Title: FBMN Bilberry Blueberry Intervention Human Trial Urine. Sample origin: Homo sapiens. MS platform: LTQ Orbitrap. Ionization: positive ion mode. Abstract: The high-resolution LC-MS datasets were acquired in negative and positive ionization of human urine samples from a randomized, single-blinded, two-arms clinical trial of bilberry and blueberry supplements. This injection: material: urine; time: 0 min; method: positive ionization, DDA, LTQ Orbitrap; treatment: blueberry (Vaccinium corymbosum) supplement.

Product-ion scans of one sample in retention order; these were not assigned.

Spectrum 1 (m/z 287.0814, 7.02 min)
m/z | Rel. Int.
--- | ---
69.0365 | 0.05
69.0404 | 0.06
69.0440 | 0.05
69.0555 | 0.12
69.0654 | 0.10
69.0686 | 0.07
69.0721 | 0.06
69.0742 | 0.05
69.0790 | 0.06
69.0905 | 0.07
69.1015 | 0.08
91.9324 | 0.06
91.9376 | 0.07
91.9506 | 0.09
91.9669 | 0.05
91.9831 | 0.09
92.0021 | 0.05
92.0286 | 0.07
143.0359 | 0.09
177.0674 | 1.00
191.7741 | 0.10
191.7993 | 0.07
191.8737 | 0.05
191.8977 | 0.05
191.9159 | 0.07
191.9604 | 0.07
191.9874 | 0.05
262.9302 | 0.06

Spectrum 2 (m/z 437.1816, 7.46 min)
m/z | Rel. Int.
--- | ---
143.0368 | 0.09
165.0914 | 0.55
191.7689 | 0.11
191.8052 | 0.12
191.8294 | 0.10
191.8477 | 0.08
191.8681 | 0.11
191.9443 | 0.11
192.0236 | 0.07
243.1388 | 0.10
259.1327 | 0.10
261.1488 | 1.00
262.9307 | 0.12
283.7791 | 0.05
285.0982 | 0.10
307.6853 | 0.07
317.1749 | 0.07
341.1436 | 0.06
341.2002 | 0.07
341.2510 | 0.39
341.2989 | 0.09
341.3634 | 0.08
343.4188 | 0.13
348.9308 | 0.07
383.8635 | 0.06
401.1576 | 0.12
408.0563 | 0.06
419.1731 | 0.22

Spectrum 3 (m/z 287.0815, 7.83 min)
m/z | Rel. Int.
--- | ---
69.0196 | 0.04
69.0236 | 0.05
69.0275 | 0.04
69.0362 | 0.06
69.0400 | 0.06
69.0440 | 0.10
69.0530 | 0.09
69.0604 | 0.07
69.0646 | 0.07
69.0695 | 0.05
69.0827 | 0.04
69.0868 | 0.08
69.0987 | 0.05
91.9161 | 0.08
91.9236 | 0.05
91.9338 | 0.06
91.9423 | 0.05
91.9627 | 0.05
91.9730 | 0.06
91.9951 | 0.04
92.0215 | 0.06
143.0365 | 0.07
177.0675 | 1.00
191.8043 | 0.04
191.8450 | 0.06
191.9056 | 0.05
191.9572 | 0.05
262.9413 | 0.05

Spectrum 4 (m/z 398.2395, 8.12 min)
m/z | Rel. Int.
--- | ---
130.8660 | 0.08
143.0324 | 0.16
191.7677 | 0.22
191.8117 | 0.16
191.8304 | 0.11
191.8472 | 0.13
191.8935 | 0.14
191.9213 | 0.11
191.9783 | 0.14
191.9968 | 0.09
192.0474 | 0.09
192.0761 | 0.08
217.8194 | 0.07
262.9322 | 0.19
272.1276 | 0.41
273.1320 | 1.00
287.9319 | 0.07
307.6767 | 0.07
307.8221 | 0.07
312.0732 | 0.06
316.9774 | 0.08
317.0618 | 0.07
317.2436 | 0.09
339.8744 | 0.07
341.1267 | 0.08
341.2365 | 0.50
343.4208 | 0.15
348.8899 | 0.13

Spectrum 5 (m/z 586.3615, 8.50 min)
m/z | Rel. Int.
--- | ---
156.9856 | 0.05
191.7750 | 0.21
191.8247 | 0.11
191.8533 | 0.07
191.8838 | 0.16
191.9621 | 0.13
192.0404 | 0.09
240.2731 | 0.06
262.9183 | 0.14
307.6910 | 0.11
317.0942 | 0.06
317.2130 | 0.08
317.3385 | 0.06
317.3732 | 0.06
341.2311 | 0.43
341.2683 | 0.10
343.4010 | 0.12
357.2791 | 0.65
375.2897 | 0.25
420.0360 | 0.08
467.4096 | 0.29
474.8965 | 0.13
533.3111 | 1.00
551.3236 | 0.22
572.1442 | 0.28

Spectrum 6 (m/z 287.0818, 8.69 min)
m/z | Rel. Int.
--- | ---
69.0286 | 0.04
69.0326 | 0.05
69.0481 | 0.09
69.0530 | 0.04
69.0607 | 0.07
69.0637 | 0.13
69.0734 | 0.13
69.0871 | 0.05
69.0968 | 0.12
91.9201 | 0.04
91.9431 | 0.12
91.9513 | 0.07
91.9580 | 0.07
91.9802 | 0.06
91.9943 | 0.08
92.0122 | 0.04
92.0385 | 0.06
92.0642 | 0.06
143.0303 | 0.05
177.0674 | 1.00
191.8068 | 0.05
191.8186 | 0.05
191.8899 | 0.08
191.9824 | 0.08
192.0046 | 0.05
192.0606 | 0.05
207.7602 | 0.04
262.9237 | 0.04

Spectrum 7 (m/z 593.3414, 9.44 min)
m/z | Rel. Int.
--- | ---
180.1020 | 0.07
191.7772 | 0.04
191.8012 | 0.05
191.8385 | 0.03
191.8837 | 0.03
191.9024 | 0.03
191.9460 | 0.02
191.9668 | 0.03
191.9824 | 0.03
192.0601 | 0.02
262.9250 | 0.04
281.2901 | 0.02
303.1707 | 0.50
307.6908 | 0.02
317.0104 | 0.04
341.3030 | 0.14
341.4171 | 0.02
343.4127 | 0.04
348.9303 | 0.03
392.2004 | 0.04
467.4204 | 0.09
468.2496 | 1.00
474.9311 | 0.04
548.2456 | 0.03
572.1533 | 0.10

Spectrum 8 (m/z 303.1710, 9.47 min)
m/z | Rel. Int.
--- | ---
70.9212 | 0.04
91.8634 | 0.03
91.8803 | 0.04
91.8880 | 0.09
91.9057 | 0.04
91.9088 | 0.04
91.9136 | 0.04
91.9221 | 0.05
91.9300 | 0.06
91.9387 | 0.04
91.9467 | 0.03
91.9537 | 0.04
91.9661 | 0.03
91.9794 | 0.05
91.9962 | 0.03
92.0069 | 0.03
92.0216 | 0.04
92.0472 | 0.03
143.0403 | 0.06
180.1020 | 1.00
191.7768 | 0.09
191.8211 | 0.05
191.8553 | 0.06
191.8882 | 0.03
191.9012 | 0.03
191.9375 | 0.03
191.9629 | 0.04
262.9221 | 0.05

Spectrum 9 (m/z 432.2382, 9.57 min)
m/z | Rel. Int.
--- | ---
106.9347 | 0.04
118.9332 | 0.04
143.0309 | 0.08
191.7699 | 0.13
191.8032 | 0.06
191.8204 | 0.10
191.8585 | 0.06
191.9082 | 0.11
191.9852 | 0.08
192.0632 | 0.05
262.9334 | 0.10
265.1487 | 0.05
281.1059 | 0.06
285.2259 | 0.04
307.6759 | 0.05
316.8704 | 0.05
317.0380 | 0.07
317.1689 | 0.04
317.2281 | 0.04
341.2457 | 0.30
343.4237 | 0.08
348.9188 | 0.06
353.1923 | 0.05
353.2563 | 0.04
361.9613 | 0.04
369.1696 | 0.05
378.8004 | 0.04
387.1804 | 1.00

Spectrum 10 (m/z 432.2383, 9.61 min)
m/z | Rel. Int.
--- | ---
136.0792 | 0.06
143.0324 | 0.15
191.7695 | 0.21
191.8131 | 0.13
191.8447 | 0.07
191.8798 | 0.07
191.9083 | 0.11
191.9266 | 0.11
191.9851 | 0.09
192.0034 | 0.10
262.9243 | 0.10
281.1052 | 0.06
283.7816 | 0.07
307.6762 | 0.06
317.0573 | 0.08
317.1676 | 0.07
317.2109 | 0.06
317.2614 | 0.07
341.2449 | 0.44
343.4056 | 0.14
348.9395 | 0.07
353.1966 | 0.08
387.1802 | 1.00

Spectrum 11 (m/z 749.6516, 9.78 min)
m/z | Rel. Int.
--- | ---
234.7461 | 0.03
262.9169 | 0.08
282.0532 | 0.03
307.6901 | 0.05
307.7393 | 0.04
312.0383 | 0.03
316.8607 | 0.05
317.0126 | 0.04
317.1921 | 0.04
317.2244 | 0.04
341.3235 | 0.24
341.3791 | 0.04
343.4032 | 0.07
348.9235 | 0.05
375.3297 | 1.00
467.3276 | 0.04
467.4036 | 0.17
467.4834 | 0.05
474.9166 | 0.08
481.4383 | 0.04
485.1851 | 0.03
572.1526 | 0.15
572.2446 | 0.05
581.2762 | 0.03
621.2932 | 0.04
621.4047 | 0.04
673.0658 | 0.15
683.8939 | 0.06

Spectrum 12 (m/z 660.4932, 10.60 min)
m/z | Rel. Int.
--- | ---
173.0753 | 0.04
191.7752 | 0.07
191.7907 | 0.08
191.8102 | 0.06
191.8375 | 0.04
191.8580 | 0.07
191.8912 | 0.06
191.9323 | 0.07
192.0103 | 0.05
262.9086 | 0.04
262.9296 | 0.07
273.2473 | 0.05
307.6883 | 0.05
316.9766 | 0.05
317.1760 | 0.05
341.2918 | 0.27
341.3286 | 0.08
343.4159 | 0.08
348.9261 | 0.06
353.2217 | 0.06
467.2805 | 0.05
467.3736 | 0.04
467.4256 | 0.16
467.5593 | 0.07
474.9237 | 0.07
572.1468 | 0.19
599.4377 | 0.05
643.4635 | 1.00
